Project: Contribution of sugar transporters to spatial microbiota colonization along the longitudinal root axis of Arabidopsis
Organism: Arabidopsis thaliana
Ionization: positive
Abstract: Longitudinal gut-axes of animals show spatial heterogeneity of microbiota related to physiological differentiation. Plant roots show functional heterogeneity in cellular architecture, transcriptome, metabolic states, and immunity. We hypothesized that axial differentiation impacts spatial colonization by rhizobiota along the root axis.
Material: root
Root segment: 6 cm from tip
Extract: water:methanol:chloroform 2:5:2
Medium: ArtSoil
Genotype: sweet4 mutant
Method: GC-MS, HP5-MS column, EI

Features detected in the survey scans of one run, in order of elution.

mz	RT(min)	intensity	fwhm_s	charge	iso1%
67.0	9.51	1.0e4	2	-	-
81.1	9.51	8.6e3	2	-	-
171.1	9.51	2.9e3	2	-	-
141.1	9.51	2.5e3	2	-	-
101.0	9.51	1.8e3	3	-	-
172.1	9.51	1.5e3	1	-	-
230.0	9.51	1.3e3	1	-	-
157.1	9.51	8.1e3	2	1	16
86.0	9.51	5.1e3	2	-	-
185.1	9.51	2.2e3	2	-	-
187.1	9.51	2.2e3	2	-	-
139.1	9.51	1.4e3	1	-	-
153.1	9.52	2.6e3	2	-	-
241.0	9.55	6.7e3	1	1	23
256.0	9.55	1.9e3	2	1	27
65.0	9.59	1.6e3	2	-	-
119.0	9.60	1.2e4	2	1	12
91.0	9.60	5.7e3	2	-	-
88.0	9.60	1.6e3	2	-	-
216.1	9.60	1.1e4	1	-	-
117.0	9.60	9.1e3	2	-	-
207.1	9.60	9.0e3	2	-	-
132.0	9.60	8.6e3	2	-	-
114.1	9.60	8.5e3	1	-	-
103.0	9.60	7.2e3	2	-	-
101.0	9.60	7.1e3	1	-	-
190.0	9.60	5.7e3	1	-	-
115.0	9.60	5.4e3	2	-	-
221.1	9.60	4.8e3	1	1	26
217.1	9.60	4.6e3	1	-	-
191.0	9.60	3.9e3	2	-	-
174.0	9.60	3.8e3	2	-	-
208.0	9.60	3.6e3	2	-	-
70.0	9.60	3.0e3	2	-	-
85.0	9.60	2.8e3	2	-	-
172.1	9.60	2.7e3	2	-	-
118.0	9.60	2.6e3	2	-	-
135.0	9.60	2.6e3	2	-	-
144.0	9.60	2.3e3	2	-	-
87.0	9.60	2.1e3	2	-	-
209.0	9.60	1.6e3	2	-	-
175.0	9.60	1.6e3	2	-	-
202.0	9.60	1.5e3	1	-	-
159.0	9.60	1.3e3	2	-	-
203.1	9.60	4.8e3	2	-	-
163.0	9.60	3.6e3	2	1	17
102.0	9.60	3.1e3	2	-	-
89.0	9.60	2.8e3	2	-	-
86.0	9.60	2.5e3	2	-	-
173.0	9.60	2.2e3	2	-	-
158.0	9.60	2.0e3	1	-	-
99.0	9.60	1.3e3	2	-	-
84.0	9.64	1.9e3	2	-	-
230.1	9.64	2.4e3	1	-	-
281.0	9.64	1.6e3	2	1	31
221.0	9.65	2.8e3	2	-	-
129.0	9.67	3.8e3	2	-	-
89.0	9.71	1.4e3	2	-	-
202.0	9.72	1.6e3	2	-	-
111.0	9.75	1.4e3	2	-	-
101.0	9.76	2.2e3	2	-	-
101.9	9.76	1.5e3	2	-	-
247.0	9.76	1.8e3	2	-	-
198.0	9.77	2.6e3	1	-	-
175.0	9.77	1.5e3	2	-	-
121.0	9.79	1.3e3	2	-	-
98.0	9.79	1.4e3	2	-	-
136.0	9.79	1.4e3	2	-	-
93.0	9.80	1.7e3	2	-	-
240.0	9.80	3.4e3	2	1	24
281.0	9.81	2.4e3	2	-	-
221.0	9.81	4.9e3	2	1	26
355.0	9.81	1.5e3	2	-	-
116.0	9.81	2.1e3	2	-	-
143.0	9.82	3.4e3	2	-	-
234.1	9.82	3.2e3	1	1	26
233.1	9.82	2.3e3	1	-	-
306.1	9.82	4.2e3	2	-	-
307.1	9.82	1.7e3	1	-	-
111.1	9.83	5.4e3	2	1	14
219.0	9.83	1.9e3	2	-	-
95.0	9.83	1.9e3	2	-	-
145.1	9.83	1.2e4	1	-	-
303.1	9.83	2.4e3	1	1	24
185.1	9.83	1.8e3	2	-	-
275.1	9.83	1.6e3	1	1	30
171.1	9.88	4.5e3	2	-	-
205.0	9.89	2.1e3	2	-	-
88.0	9.89	1.5e3	2	-	-
163.0	9.89	1.4e3	2	-	-
203.1	9.90	1.2e4	2	-	-
202.1	9.90	1.2e4	2	-	-
133.0	9.90	1.0e4	2	-	-
320.1	9.90	9.4e3	1	1	30
132.0	9.90	7.7e3	2	-	-
102.0	9.90	6.1e3	2	-	-
72.1	9.90	5.8e3	2	-	-
114.0	9.90	5.5e3	2	-	-
204.0	9.90	5.2e3	2	-	-
103.0	9.90	4.9e3	2	-	-
115.0	9.90	4.4e3	2	-	-
191.0	9.90	4.3e3	2	1	21
230.1	9.90	4.0e3	2	-	-
174.0	9.90	3.0e3	2	-	-
159.0	9.90	2.7e3	2	-	-
217.1	9.90	2.7e3	2	-	-
160.1	9.90	2.6e3	2	-	-
158.0	9.90	2.3e3	2	-	-
186.0	9.90	2.3e3	2	-	-
116.0	9.90	2.1e3	2	-	-
216.0	9.90	2.0e3	2	-	-
231.0	9.90	1.8e3	2	-	-
188.0	9.90	1.7e3	1	-	-
276.0	9.90	1.4e3	1	-	-
86.0	9.90	4.3e3	2	-	-
172.0	9.90	3.4e3	2	-	-
146.1	9.90	3.4e3	1	-	-
112.1	9.90	2.7e3	2	-	-
144.0	9.90	1.4e3	2	-	-
248.1	9.90	1.4e3	2	-	-
84.0	9.90	4.6e3	2	-	-
113.1	9.90	3.9e3	2	-	-
87.1	9.91	6.3e3	2	-	-
99.1	9.91	5.9e3	2	-	-
70.1	9.91	5.4e3	2	-	-
98.1	9.91	3.5e3	2	-	-
198.2	9.91	2.7e3	2	-	-
141.1	9.91	2.2e3	2	-	-
140.1	9.91	2.0e3	2	-	-
228.1	9.91	6.7e3	1	1	19
83.1	9.91	5.2e3	1	-	-
89.0	9.91	4.3e3	2	-	-
97.1	9.91	4.0e3	2	-	-
96.0	9.91	2.2e3	2	-	-
155.1	9.91	1.6e3	2	-	-
157.0	9.91	2.8e3	2	-	-
154.1	9.91	2.4e3	2	-	-
173.0	9.91	2.1e3	2	-	-
142.1	9.93	3.5e3	2	-	-
174.0	9.95	2.7e3	1	-	-
228.1	9.96	1.4e3	2	-	-
153.0	9.98	2.7e3	2	-	-
337.1	9.98	3.2e3	2	1	27
181.1	9.98	3.0e3	1	-	-
238.0	9.98	1.8e3	2	-	-
68.0	9.98	1.5e3	2	-	-
114.0	9.98	1.3e3	2	-	-
283.1	9.99	6.5e3	2	1	32
156.0	9.99	2.8e3	2	-	-
158.0	9.99	2.4e3	2	-	-
157.0	9.99	1.4e3	2	-	-
267.0	9.99	1.1e4	2	1	25
443.2	9.99	5.9e3	1	1	42
356.1	9.99	4.5e3	1	-	-
191.0	9.99	4.3e3	2	1	18
261.1	9.99	3.4e3	2	1	27
357.1	9.99	2.9e3	1	1	27
205.0	9.99	2.5e3	2	-	-
339.0	9.99	2.0e3	2	1	26
445.1	9.99	1.8e3	2	1	41
248.9	9.99	1.4e3	2	1	25
355.0	9.99	1.1e4	2	-	-
282.0	9.99	6.6e3	1	-	-
322.9	9.99	1.7e3	2	-	-
239.1	10.00	4.3e3	2	1	25
254.1	10.00	3.5e3	2	-	-
146.1	10.01	4.1e3	3	-	-
72.1	10.03	1.2e4	2	-	-
185.0	10.03	1.8e3	2	-	-
125.0	10.03	1.4e3	1	-	-
114.1	10.03	9.6e3	2	-	-
128.1	10.03	5.8e3	2	-	-
143.1	10.03	5.6e3	2	-	-
111.1	10.03	5.6e3	2	-	-
219.0	10.03	2.7e3	2	-	-
95.0	10.03	2.3e3	2	-	-
303.2	10.03	2.0e3	2	1	27
169.1	10.04	1.5e3	2	-	-
104.0	10.04	1.5e3	2	-	-
243.1	10.05	1.8e3	2	-	-
174.0	10.05	1.4e3	2	-	-
213.0	10.05	1.3e3	2	-	-
156.0	10.05	1.5e3	2	-	-
337.0	10.06	1.6e3	1	1	23
181.0	10.06	2.3e3	2	1	21
139.0	10.06	2.0e3	2	-	-
224.0	10.06	1.4e3	2	1	23
283.1	10.06	1.4e3	2	1	33
154.1	10.06	3.3e3	2	-	-
220.1	10.07	1.2e4	2	1	27
102.0	10.07	3.2e3	2	-	-
275.1	10.07	2.2e3	2	-	-
204.0	10.07	1.4e3	4	-	-
144.1	10.07	1.3e3	2	-	-
83.1	10.07	2.1e3	2	-	-
129.0	10.08	7.1e3	2	-	-
141.0	10.08	4.5e3	2	-	-
159.0	10.08	4.2e3	1	-	-
97.0	10.08	3.1e3	2	-	-
125.0	10.08	2.1e3	1	-	-
